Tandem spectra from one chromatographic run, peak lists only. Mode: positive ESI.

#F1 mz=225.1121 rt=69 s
MZ,I(rel)
57.0702,443
69.0699,347
81.0699,562
83.0855,348
93.0699,507
95.0856,713
109.1011,350
123.0442,598
135.0442,587
137.0962,348
162.0074,350
165.0549,382
165.0907,552
184.9696,409
201.9724,324
207.1013,459
207.1379,750
225.1103,1000

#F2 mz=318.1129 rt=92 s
MZ,I(rel)
57.0704,32
102.0917,57
120.9877,54
149.0598,51
254.0702,67
254.9128,43
267.8831,331
272.0806,1000
272.8557,35
274.1043,27
277.0549,34
278.0502,203
285.8939,247
290.0917,297
292.8511,31
294.9645,31
295.0991,42
295.8775,145

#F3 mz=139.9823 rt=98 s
MZ,I(rel)
74.0965,45
80.9451,97
93.0700,20
95.0492,29
95.0856,40
97.0648,40
98.9555,45
111.0442,27
115.9701,37
116.9662,1000
117.9661,60
139.9822,733

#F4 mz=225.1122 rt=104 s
MZ,I(rel)
57.0703,424
69.0700,357
81.0699,683
83.0856,368
93.0700,543
95.0857,723
99.0444,411
109.1013,514
119.0859,394
123.0444,675
135.0442,646
165.0549,555
165.0911,390
179.1073,383
184.9698,457
207.1013,593
207.1378,685
225.1106,1000

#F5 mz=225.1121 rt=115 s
MZ,I(rel)
57.0702,366
81.0700,476
93.0700,482
95.0492,371
95.0856,677
109.1012,497
113.0598,323
123.0442,657
135.0439,568
162.0074,385
165.0549,525
165.0910,422
179.1061,334
183.1021,354
184.9699,367
207.1008,510
207.1378,706
225.1106,1000

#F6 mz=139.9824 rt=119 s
MZ,I(rel)
56.9651,22
74.0965,51
80.9451,92
95.0491,20
95.0856,32
97.0648,37
98.9555,47
115.9701,37
116.9662,1000
117.9660,58
139.9822,718

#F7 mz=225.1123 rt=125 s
MZ,I(rel)
57.0701,432
71.0491,391
81.0698,614
84.9597,436
93.0701,584
95.0856,581
109.1012,443
119.0858,371
123.0443,558
135.0439,447
137.0960,434
165.0545,386
165.0910,458
179.1070,370
201.9732,330
207.1015,641
207.1375,689
225.1104,1000

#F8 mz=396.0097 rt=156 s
MZ,I(rel)
272.0014,46
290.0114,34
308.9765,45
326.9884,136
344.9997,1000
346.0011,78
363.0100,251
364.0109,20
368.0179,68
368.9800,73
372.9945,50

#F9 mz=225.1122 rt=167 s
MZ,I(rel)
57.0702,437
81.0700,510
84.9598,482
93.0699,435
95.0856,734
109.1014,452
121.0648,345
123.0442,652
135.0440,828
162.0075,894
165.0550,508
165.0910,401
183.1015,554
184.0957,425
202.0382,467
207.1016,490
207.1375,582
225.1106,1000

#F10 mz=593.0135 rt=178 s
MZ,I(rel)
156.0116,57
307.0027,1000
308.0060,210
308.9998,785
310.0028,48
420.0472,39

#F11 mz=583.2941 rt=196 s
MZ,I(rel)
88.0872,18
241.9911,18
324.0425,19
359.1010,19
525.2910,180
526.2995,26
565.0851,16
583.2935,1000

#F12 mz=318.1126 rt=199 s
MZ,I(rel)
129.9842,21
133.1017,22
150.0635,24
174.0892,27
244.8570,30
254.0701,96
267.8825,140
272.0806,1000
272.8557,21
273.0821,45
278.0501,32
285.8933,36
290.0902,349
295.0960,143
295.8773,44
300.0880,24
300.1212,43

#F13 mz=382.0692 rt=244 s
MZ,I(rel)
50.0298,34
68.9097,37
340.0789,1000
341.0824,311
382.0677,463

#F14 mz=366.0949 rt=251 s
MZ,I(rel)
53.0780,8
59.0494,13
90.9768,15
99.0639,7
320.0901,10
366.0951,1000

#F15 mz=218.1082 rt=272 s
MZ,I(rel)
176.9720,6
202.0774,14
203.0856,187
204.0890,16
218.1088,1000

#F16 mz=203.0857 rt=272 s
MZ,I(rel)
139.9823,7
203.0854,1000

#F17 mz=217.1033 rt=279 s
MZ,I(rel)
57.0702,6
69.9157,9
80.9479,26
105.0333,6
128.9509,36
130.0321,11
146.9615,20
155.0702,5
176.9720,115
177.0067,5
194.9437,16
194.9824,56
198.1485,9
200.1284,14
202.0779,33
203.0856,164
215.0854,14
217.1033,1000

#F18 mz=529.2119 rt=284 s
MZ,I(rel)
185.1323,93
214.1716,97
270.0404,101
288.0512,88
300.0776,89
304.1119,111
341.0914,337
412.1566,1000
426.1380,223
430.1658,237
444.1454,203
458.1626,889
459.1662,114
471.1718,91
482.1999,107
483.2086,363
515.1960,114
529.2168,356

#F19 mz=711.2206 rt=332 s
MZ,I(rel)
316.0854,99
328.0854,22
334.0959,38
346.0959,24
360.0752,24
370.0595,58
388.0703,20
398.0906,1000
399.0939,118
416.1014,269
417.1048,32
439.1173,126
711.2210,45

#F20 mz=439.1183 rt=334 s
MZ,I(rel)
276.0905,25
298.0743,37
316.0855,226
317.0884,25
328.0858,37
334.0962,83
339.1013,32
346.0964,36
360.0751,33
370.0594,86
388.0706,31
398.0907,1000
399.0941,144
416.1015,302
417.1047,39
439.1176,143

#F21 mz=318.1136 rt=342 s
MZ,I(rel)
60.0447,67
229.0745,20
236.0607,25
254.0696,112
269.1006,111
270.1028,91
271.1056,403
272.0807,1000
272.1047,44
273.0843,57
277.0862,48
287.1104,25
288.1142,57
289.1161,243
290.0909,305
295.0963,302
313.1067,50
318.1133,55

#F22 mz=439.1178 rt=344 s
MZ,I(rel)
276.0906,29
298.0757,28
316.0855,208
317.0892,24
328.0852,37
334.0959,80
339.1024,33
346.0952,43
360.0764,48
370.0595,88
388.0684,24
398.0908,1000
399.0940,144
416.1016,314
417.1051,53
439.1181,148

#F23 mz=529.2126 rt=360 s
MZ,I(rel)
185.1323,130
214.1720,145
270.0406,140
300.0796,123
341.0913,364
412.1570,1000
413.1622,153
426.1346,251
430.1695,170
444.1456,157
453.1837,161
458.1616,924
459.1633,150
471.1701,233
482.1992,136
483.2072,437
515.1949,139
529.2134,498

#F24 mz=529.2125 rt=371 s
MZ,I(rel)
214.1711,136
270.0418,194
288.0518,162
341.0921,409
412.1570,1000
413.1579,139
426.1335,228
430.1691,158
440.1886,140
444.1467,159
453.1855,171
458.1624,921
471.1704,239
482.2024,183
483.2056,556
513.1815,154
515.1949,227
529.2131,522

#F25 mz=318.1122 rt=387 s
MZ,I(rel)
120.9872,20
123.1172,26
211.0651,21
229.0750,26
254.0707,99
272.0809,1000
273.0846,36
277.0841,34
290.0910,288
295.0963,417
296.0997,26
318.1146,77

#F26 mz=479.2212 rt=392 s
MZ,I(rel)
86.0964,116
125.0002,27
163.0159,25
339.2887,96
394.1674,315
395.1702,47
412.1794,1000
413.1825,162
430.1877,126
435.1951,424
436.2003,74
456.2050,60
479.2226,67

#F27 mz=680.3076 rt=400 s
MZ,I(rel)
175.1487,50
184.0735,281
270.0424,48
288.0523,62
336.0766,54
391.0568,58
406.0824,59
412.1587,260
438.1458,200
440.1883,145
442.2070,57
465.1318,880
466.1331,62
485.2235,139
609.2615,1000
610.2654,260
637.2896,258
680.3090,461

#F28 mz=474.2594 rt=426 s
MZ,I(rel)
62.9819,56
171.9979,12
173.0059,44
190.0835,49
214.0810,36
214.1065,23
229.0685,168
230.0715,9
241.0685,35
273.0317,10
273.0587,143
402.2007,10
403.2078,29
404.2166,37
430.2333,38
433.1755,9
456.2458,56
474.2589,1000

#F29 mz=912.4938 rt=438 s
MZ,I(rel)
410.1407,240
412.1569,909
412.2815,137
430.1671,318
440.1887,159
465.1316,163
483.2069,145
484.2143,1000
485.2200,192
501.2173,433
502.2247,661
525.2413,345
697.3132,278
769.3859,191
841.4426,723
842.4454,226
869.4741,254
912.4932,821

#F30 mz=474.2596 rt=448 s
MZ,I(rel)
62.9820,67
77.9690,10
171.9988,10
173.0058,44
190.0844,50
214.0810,27
229.0686,214
241.0682,38
268.1287,7
273.0586,191
402.2022,10
403.2080,25
404.2162,43
430.2328,57
433.1786,7
456.2493,63
457.2487,8
474.2591,1000

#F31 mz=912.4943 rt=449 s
MZ,I(rel)
410.1410,237
412.1571,878
413.1605,133
430.1676,311
440.1896,156
465.1324,163
483.2072,148
484.2144,1000
485.2191,198
501.2176,419
502.2249,652
525.2416,366
697.3137,275
769.3867,187
841.4435,693
842.4460,259
869.4764,250
912.4941,869

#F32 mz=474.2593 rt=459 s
MZ,I(rel)
62.9820,58
77.9691,8
171.9981,20
173.0063,34
190.0841,47
214.0815,26
229.0686,168
241.0689,46
268.1290,7
273.0585,169
402.1992,8
403.2083,22
404.2164,43
430.2330,42
432.1756,16
433.1768,6
456.2488,66
474.2592,1000

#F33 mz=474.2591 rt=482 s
MZ,I(rel)
62.9820,62
77.9690,9
171.9981,10
173.0067,41
184.0732,25
190.0844,49
200.0299,8
214.0814,19
229.0686,175
241.0681,37
268.1284,7
273.0587,171
402.1999,7
403.2080,27
404.2163,33
430.2326,27
456.2488,59
474.2589,1000

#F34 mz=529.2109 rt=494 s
MZ,I(rel)
185.1324,123
288.0545,151
289.0254,199
341.0916,395
412.1574,930
413.1588,124
417.1598,263
426.1342,237
444.1446,190
453.1871,240
458.1604,1000
459.1671,130
471.1707,184
482.1995,175
483.2065,400
488.2141,149
515.1986,174
529.2125,448

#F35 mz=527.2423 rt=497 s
MZ,I(rel)
287.0299,1000
296.0660,283
382.1315,138
399.1348,126
410.1242,155
412.1411,290
413.1504,529
414.1571,337
415.1646,938
416.1740,191
428.1365,158
448.1993,269
451.1521,130
454.1781,118
456.1933,311
486.2142,542
504.2268,352
527.2419,403

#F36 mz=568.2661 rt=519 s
MZ,I(rel)
201.1641,217
287.0295,666
412.1428,224
413.1490,413
414.1559,221
415.1646,1000
416.1704,158
428.1356,157
448.1980,280
451.1523,165
456.1916,363
486.2151,735
504.2277,565
509.2327,167
522.2381,182
527.2401,865
528.2452,209
568.2662,164

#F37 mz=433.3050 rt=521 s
MZ,I(rel)
162.1360,61
170.1177,153
171.1210,165
172.1228,78
182.1177,138
183.1210,152
184.1234,78
214.1074,457
215.1109,582
216.1129,365
318.2324,51
342.2339,100
360.2439,114
386.2965,55
390.2914,64
396.2803,199
414.2908,1000
415.2933,195

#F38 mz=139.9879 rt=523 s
MZ,I(rel)
57.9351,107
69.0336,24
95.0855,29
97.0648,41
98.9613,58
116.9719,1000
121.0397,33
139.9879,604

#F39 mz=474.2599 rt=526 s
MZ,I(rel)
62.9819,58
77.9690,10
173.0066,20
182.9998,9
184.0729,18
190.0838,62
214.0807,16
229.0686,176
241.0690,43
268.1273,10
273.0586,182
402.2014,16
404.2176,39
430.2346,38
432.1779,12
434.2679,54
456.2482,48
474.2592,1000

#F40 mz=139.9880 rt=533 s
MZ,I(rel)
57.9351,108
69.0337,22
94.0652,20
95.0858,29
97.0648,44
98.0718,29
98.9611,61
116.9720,1000
121.0399,49
139.9881,634

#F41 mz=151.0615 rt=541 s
MZ,I(rel)
78.9988,29
88.0042,206
97.0096,84
110.0201,34
111.0202,1000
115.9640,47
133.9746,30
138.9801,33
151.0615,53

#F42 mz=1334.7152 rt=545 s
MZ,I(rel)
184.0736,116
236.0894,243
380.2193,250
381.2233,64
412.1568,62
434.2674,135
484.2150,87
524.2044,86
789.3512,61
842.3945,57
860.4014,514
861.4055,384
912.4898,92
913.4926,61
935.4837,1000
936.4867,731
937.4915,104
1334.7297,87

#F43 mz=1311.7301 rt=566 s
MZ,I(rel)
410.1415,75
412.1569,305
430.1675,151
483.2081,89
484.2146,345
485.2222,80
501.2184,202
502.2246,281
525.2410,202
697.3127,132
769.3870,122
841.4439,434
842.4459,99
869.4760,141
882.4564,73
894.4814,136
912.4937,1000
913.4972,273

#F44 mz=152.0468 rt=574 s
MZ,I(rel)
78.9987,29
88.0042,215
89.0019,63
97.0096,77
98.0073,21
100.0142,52
111.0202,1000
112.0178,286
115.9640,49
133.9746,30
138.9800,31

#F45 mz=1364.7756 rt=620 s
MZ,I(rel)
412.1568,133
430.1687,41
484.2149,173
485.2186,66
501.2161,57
502.2246,103
503.2293,39
525.2420,99
697.3143,57
769.3841,54
770.3885,37
841.4407,130
842.4469,78
869.4777,42
912.4924,182
913.4958,118
935.4791,52
1364.7720,1000

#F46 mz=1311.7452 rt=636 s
MZ,I(rel)
410.1409,179
412.1568,583
430.1673,275
483.2086,184
484.2144,853
485.2215,219
501.2171,417
502.2242,590
525.2432,366
697.3130,253
841.4438,531
842.4476,390
869.4755,226
882.4656,162
894.4827,264
895.4861,243
912.4926,1000
913.4967,844

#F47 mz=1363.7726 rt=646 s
MZ,I(rel)
236.0894,41
380.2195,39
412.1570,148
430.1676,49
465.1327,37
484.2139,187
501.2177,46
502.2254,127
525.2412,86
697.3120,76
769.3854,89
823.4280,38
841.4421,151
869.4774,55
912.4940,189
913.4947,40
935.4869,71
1363.7682,1000

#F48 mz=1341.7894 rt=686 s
MZ,I(rel)
410.1417,60
412.1568,281
412.2839,66
430.1685,128
465.1312,85
484.2142,417
501.2179,213
502.2247,285
525.2419,191
697.3154,148
769.3832,160
823.4307,70
841.4422,370
842.4489,89
869.4791,122
894.4829,109
912.4942,1000
913.4977,231

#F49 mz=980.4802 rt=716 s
MZ,I(rel)
410.1403,79
412.1572,397
430.1679,156
465.1266,76
484.2146,450
501.2192,191
502.2248,270
525.2408,198
607.2482,72
697.3113,110
769.3893,122
841.4427,329
842.4433,89
869.4729,108
894.4791,67
912.4940,1000
913.4976,227
980.4827,204

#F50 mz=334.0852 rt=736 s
MZ,I(rel)
158.9738,80
176.9846,36
224.0363,24
230.8725,24
252.0310,69
270.0424,585
270.8667,30
271.0446,36
287.0569,30
287.8809,24
288.0530,699
288.8779,26
289.0567,52
293.0583,1000
294.0622,95
311.0690,287
312.0717,30
334.0849,457

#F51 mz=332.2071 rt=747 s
MZ,I(rel)
149.0599,846
228.8739,395
236.8782,290
246.8846,633
253.8816,530
254.8883,284
264.8722,356
266.8739,287
267.8747,387
268.8688,1000
281.8765,261
285.8854,359
286.0596,318
286.8798,990
291.0665,511
308.8993,471
309.8653,309
309.9022,285

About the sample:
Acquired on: Q Exactive
Preparation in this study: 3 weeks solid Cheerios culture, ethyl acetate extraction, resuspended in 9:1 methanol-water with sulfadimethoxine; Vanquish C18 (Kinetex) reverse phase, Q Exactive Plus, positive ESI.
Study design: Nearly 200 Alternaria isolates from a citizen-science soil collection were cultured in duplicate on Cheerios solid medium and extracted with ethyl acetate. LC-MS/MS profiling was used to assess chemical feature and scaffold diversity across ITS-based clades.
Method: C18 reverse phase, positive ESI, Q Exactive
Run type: standard
Extract: ethyl acetate
Project: Chemical and Genetic Fungal Diversity
MassIVE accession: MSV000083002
